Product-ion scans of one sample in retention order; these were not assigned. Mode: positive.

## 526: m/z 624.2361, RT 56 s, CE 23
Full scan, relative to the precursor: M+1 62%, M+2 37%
79.3979 66
84.2341 88
89.5715 71
89.6636 76
93.2032 100
96.4804 69
112.4923 74
122.4179 75
122.6050 76
128.4338 84
153.6501 74
157.4820 68
189.6546 75
255.0702 70
295.1028 100

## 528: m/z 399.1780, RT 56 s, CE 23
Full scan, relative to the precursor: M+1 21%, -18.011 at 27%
53.9376 3
54.0792 2
306.3513 3
383.0237 2
399.1778 100

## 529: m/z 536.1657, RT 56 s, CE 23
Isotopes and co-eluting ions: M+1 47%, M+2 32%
143.1379 24
173.1785 25
281.0525 28
299.0616 100
307.8984 26
336.8760 24
412.6962 35
415.0365 78
503.1076 60
508.1501 26

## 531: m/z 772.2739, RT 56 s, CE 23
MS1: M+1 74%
132.0819 52
229.7967 58
230.9810 54
239.0963 61
258.0461 61
295.1032 100
363.2701 59
661.5667 56
710.5041 52

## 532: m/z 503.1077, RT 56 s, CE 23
66.9337 33
82.0475 30
123.8560 31
129.8421 29
134.9840 31
149.0446 35
152.0248 31
159.9333 30
196.8584 31
205.0358 30
243.8104 31
281.0510 43
299.0627 100
324.7453 29
415.0353 87

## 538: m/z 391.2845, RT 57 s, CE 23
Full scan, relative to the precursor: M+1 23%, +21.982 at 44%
55.0772 91
86.8922 98
122.0075 88
206.9953 80
300.0678 100

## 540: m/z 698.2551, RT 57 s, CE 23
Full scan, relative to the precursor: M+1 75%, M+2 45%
74.9690 33
147.0329 34
157.1220 30
221.0843 63
225.0438 42
239.0944 60
295.1034 100
369.1227 92
413.0085 34

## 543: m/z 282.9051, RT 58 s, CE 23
66.0961 83
275.8857 100
281.1216 85

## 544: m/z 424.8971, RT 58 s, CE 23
68.9259 79
71.0476 100
102.0907 83
105.8943 84
259.2919 82
260.1961 89
350.1081 87
369.7347 90

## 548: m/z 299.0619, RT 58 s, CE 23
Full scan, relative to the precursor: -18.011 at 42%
61.0846 52
192.9350 53
202.0655 100

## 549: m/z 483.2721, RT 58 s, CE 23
69.8834 71
254.0987 84
255.8964 80
450.9757 100

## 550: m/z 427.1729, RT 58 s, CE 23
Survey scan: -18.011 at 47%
59.0357 22
69.0223 21
99.0021 27
127.9383 25
156.9120 20
398.2474 23
427.1724 100

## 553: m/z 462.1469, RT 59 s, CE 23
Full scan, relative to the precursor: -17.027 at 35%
52.9347 93
53.0649 77
186.0179 86
265.8712 100
280.1403 80
386.8005 77
424.2203 81

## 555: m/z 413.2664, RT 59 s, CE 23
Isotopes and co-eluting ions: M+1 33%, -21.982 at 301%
112.9205 19
160.9189 18
222.1769 18
241.2620 19
268.1555 18
413.2664 100

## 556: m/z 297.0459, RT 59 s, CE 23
52.0259 48
115.0415 44
149.0736 55
268.7126 51
297.0464 100

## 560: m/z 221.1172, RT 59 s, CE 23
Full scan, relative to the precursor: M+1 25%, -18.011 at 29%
59.0342 6
90.9766 21
126.0340 7
221.1172 100

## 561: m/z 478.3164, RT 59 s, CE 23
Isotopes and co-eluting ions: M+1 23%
174.1169 72
198.2370 100
228.9011 74
410.7583 73

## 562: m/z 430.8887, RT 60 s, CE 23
73.0467 39
103.0488 40
225.8509 37
343.0151 46
361.0258 100

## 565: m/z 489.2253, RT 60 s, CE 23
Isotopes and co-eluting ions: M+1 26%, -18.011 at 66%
76.0500 9
84.9853 8
310.2274 8
334.0654 7
489.2251 100

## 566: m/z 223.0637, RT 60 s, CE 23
50.3412 12
114.7389 15
121.5348 13
130.4323 13
223.0638 100

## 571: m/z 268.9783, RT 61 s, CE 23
55.9115 86
82.0657 97
84.0195 93
123.9214 91
127.1010 87
177.7834 100

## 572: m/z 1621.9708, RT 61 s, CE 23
164.8498 89
183.7289 91
256.2585 90
282.4503 83
291.9399 83
314.9518 86
525.5601 97
730.2715 96
814.1478 100
994.7380 89
1386.8900 96

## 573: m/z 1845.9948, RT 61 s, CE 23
161.0688 92
432.5659 92
458.3259 89
544.9304 100
652.7181 86
817.1143 84
1010.6885 89
1023.2271 94

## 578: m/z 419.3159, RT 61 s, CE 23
72.9354 76
103.0564 100
128.1535 80
208.2671 75
234.2271 80
350.8925 95

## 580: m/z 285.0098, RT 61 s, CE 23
73.0500 87
101.0693 83
179.1442 86
180.8505 100
214.1577 84

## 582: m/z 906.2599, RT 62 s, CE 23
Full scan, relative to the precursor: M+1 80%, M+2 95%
283.8767 42
355.0705 99
429.0901 100
511.6840 41
647.1988 42
695.6643 41
841.2648 45

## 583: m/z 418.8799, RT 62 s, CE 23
64.7649 87
77.5467 84
78.7479 76
90.7151 92
93.6407 83
104.2810 97
153.6626 81
165.6256 77
166.5302 75
168.9438 68
182.5799 100
210.1418 71

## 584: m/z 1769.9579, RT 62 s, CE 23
153.0823 70
165.8069 70
202.0657 100
308.4665 71
370.3802 73
394.3216 66
416.9646 87
691.5568 72
1117.7002 85
1381.0844 83
1413.2812 75
1474.2593 65
1575.4186 83
1670.5842 95

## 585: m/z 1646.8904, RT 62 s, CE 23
153.5004 85
224.7675 94
343.9149 83
351.5012 94
528.2104 100
540.7300 99
692.8539 90
909.4879 96
969.4120 91

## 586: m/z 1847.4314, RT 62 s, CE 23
304.8210 87
405.7067 83
480.7909 86
493.5519 81
915.2006 82
1023.8905 100
1345.9146 99

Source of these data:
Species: Homo sapiens
Mass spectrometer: Thermo Orbitrap Exploris 240
Preparation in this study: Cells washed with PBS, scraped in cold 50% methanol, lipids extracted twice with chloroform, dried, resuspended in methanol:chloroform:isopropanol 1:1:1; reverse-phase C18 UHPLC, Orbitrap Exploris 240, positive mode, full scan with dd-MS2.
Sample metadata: strain: HFF-hTERT fibroblasts; material: cultured fibroblast cells; time: 24 hours post infection; treatment: mock infection; chromatography: Reversed phase; Phenomenex Kinetex C18 (100 x 2.1mm,2.6um)
Title: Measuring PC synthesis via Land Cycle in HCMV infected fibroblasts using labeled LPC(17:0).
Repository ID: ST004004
